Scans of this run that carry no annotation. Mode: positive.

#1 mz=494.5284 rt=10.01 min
strong (50-100%): 90.9759, 98.9854, 128.1026, 200.8025, 211.2281, 234.1477, 269.1285, 283.1460, 298.9617, 300.2799, 312.3300, 336.7928, 340.9113, 367.2586, 435.2734, 437.2010, 492.5245 | medium (10-50%): 318.7924

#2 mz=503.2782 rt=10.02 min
strong (50-100%): 503.2816 | medium (10-50%): 330.1558, 415.2183, 437.1861, 457.2766, 501.3232 | weak (0-10%): 169.0778, 176.9970, 197.1106, 249.0514, 337.1738, 342.1986, 355.1671, 399.2385, 437.2489, 460.8723, 501.3656, 501.5215

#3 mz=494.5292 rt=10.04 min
strong (50-100%): 494.5290 | weak (0-10%): 98.9780, 158.9553, 229.0482, 242.2304, 249.0590, 295.3149, 325.1945, 326.8740, 377.1782, 381.7939, 435.3631, 451.0102, 457.3415, 478.8278, 491.2983, 492.2408, 492.5383

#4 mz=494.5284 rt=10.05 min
strong (50-100%): 87.0437, 90.9741, 98.9821, 99.0156, 133.0818, 191.0603, 191.1076, 298.9079, 318.7962, 413.2789, 440.2228, 441.7941, 465.7841, 472.5715, 475.8255, 492.2303, 492.3006, 492.5626

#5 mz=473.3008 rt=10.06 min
strong (50-100%): 471.3327 | medium (10-50%): 98.9833, 471.2600, 473.3046 | weak (0-10%): 171.1153, 192.9975, 369.2133, 417.2110, 434.9611, 459.3040

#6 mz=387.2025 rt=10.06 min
strong (50-100%): 387.1975 | medium (10-50%): 341.1949, 385.2596 | weak (0-10%): 80.9481, 162.0281, 175.0925, 180.8652, 216.8991, 303.0260, 347.0309, 385.2227, 385.3518

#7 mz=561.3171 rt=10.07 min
strong (50-100%): 559.3799, 561.3243 | medium (10-50%): 515.3223 | weak (0-10%): 226.9513, 247.1647, 282.2784, 327.3380, 385.2584, 399.2309, 458.2808, 495.2836, 516.3160, 531.3033, 544.4440, 558.4094, 558.4996, 559.5208, 559.8075

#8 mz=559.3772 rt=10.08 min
strong (50-100%): 559.3792 | medium (10-50%): 87.0433, 515.3221 | weak (0-10%): 124.0878, 137.0586, 195.1191, 226.9461, 262.1754, 350.9951, 369.2248, 389.1184, 389.3034, 457.2762, 469.3155, 516.3237, 557.3504, 557.3926, 557.4951

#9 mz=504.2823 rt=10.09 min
strong (50-100%): 457.2843 | medium (10-50%): 95.0820, 96.0779, 107.9657, 149.0923, 288.0887, 327.2987, 339.1792, 353.2309, 367.0166, 437.1772, 447.2568, 465.0148, 476.2761, 500.9963, 501.3485, 501.8313, 502.3257

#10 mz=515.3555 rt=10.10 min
strong (50-100%): 515.3586 | medium (10-50%): 84.0433, 512.5076 | weak (0-10%): 239.1967, 256.2643, 354.2386, 383.1208, 399.1658, 469.3119, 472.9543, 472.9928, 479.3311, 513.3693

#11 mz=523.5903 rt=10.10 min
strong (50-100%): 523.5956 | medium (10-50%): 87.0486, 190.8983, 270.3104, 327.1981, 387.1559, 453.1234, 463.3339, 465.2113, 466.5394, 479.3264, 480.4823, 520.5832, 521.2517, 521.5834 | weak (0-10%): 257.7962, 283.2723

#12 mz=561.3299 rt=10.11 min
strong (50-100%): 559.3789, 561.3260 | medium (10-50%): 559.5241 | weak (0-10%): 158.9593, 233.9132, 264.9199, 282.2805, 299.3082, 303.2249, 311.1911, 357.1855, 515.3165, 516.3218, 517.3371, 552.3018, 558.4146, 558.6099, 559.2912

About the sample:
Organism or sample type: Homo sapiens
Mass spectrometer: maXis impact HD
Study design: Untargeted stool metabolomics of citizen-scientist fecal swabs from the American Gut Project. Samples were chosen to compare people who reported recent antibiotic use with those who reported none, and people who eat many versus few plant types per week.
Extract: 90% ethanol-water
Method: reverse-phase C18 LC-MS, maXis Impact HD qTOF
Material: stool (fecal swab)
Title: American Gut Phase 1 - Metabolomics
Repository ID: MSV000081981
